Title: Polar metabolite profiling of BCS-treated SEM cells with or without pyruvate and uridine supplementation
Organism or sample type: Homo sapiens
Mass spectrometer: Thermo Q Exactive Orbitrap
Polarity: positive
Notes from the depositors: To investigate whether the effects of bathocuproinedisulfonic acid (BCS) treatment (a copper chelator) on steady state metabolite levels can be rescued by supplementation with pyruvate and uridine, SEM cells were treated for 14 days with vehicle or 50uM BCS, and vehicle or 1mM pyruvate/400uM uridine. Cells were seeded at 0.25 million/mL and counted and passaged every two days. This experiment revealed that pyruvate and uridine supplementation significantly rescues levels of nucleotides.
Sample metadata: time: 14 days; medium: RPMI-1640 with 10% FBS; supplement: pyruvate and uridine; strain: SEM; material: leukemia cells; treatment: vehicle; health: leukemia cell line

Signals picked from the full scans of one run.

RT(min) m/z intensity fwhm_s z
16.26 141.051 4.4e4 196 -
16.36 163.132 1.7e5 491 -
16.36 152.128 7.9e4 440 -
16.36 168.123 7.6e4 484 -
16.36 211.096 5.5e4 464 -
16.36 233.967 4.8e4 140 -
16.52 176.103 1.2e5 31 -
16.52 221.003 1.1e5 6 -
16.60 367.091 5.8e4 70 -
16.67 351.935 9.1e4 128 -
16.70 378.898 4.1e4 140 -
16.80 158.165 2.7e5 89 -
16.83 452.879 5.8e4 129 -
16.86 311.944 5.4e4 135 -
16.88 177.148 6.0e4 183 -
16.91 375.935 6.7e4 138 -
17.09 164.103 1.5e5 53 -
17.14 198.000 6.1e4 126 -
17.17 274.993 5.2e4 151 -
17.19 182.165 5.3e4 298 -
17.38 166.090 6.9e4 33 -
17.38 221.016 4.2e4 140 -
17.45 287.221 4.3e4 381 -
17.48 273.959 4.7e4 86 -
17.51 197.016 8.2e4 97 -
17.58 143.039 1.5e5 120 -
17.58 297.958 7.6e4 104 -
17.58 438.839 5.0e4 56 -
17.61 374.901 1.5e5 79 -
17.66 202.921 7.8e4 50 -
17.66 161.050 6.9e4 114 -
17.69 296.924 1.2e5 47 -
17.69 362.896 4.5e4 17 -
17.71 218.948 5.4e4 20 -
17.71 374.855 4.6e4 12 -
17.82 235.153 4.9e4 37 -
17.82 206.943 4.6e4 8 -
17.84 140.971 2.7e5 16 -
17.84 203.222 8.5e4 20 -
17.84 249.184 6.5e4 422 -
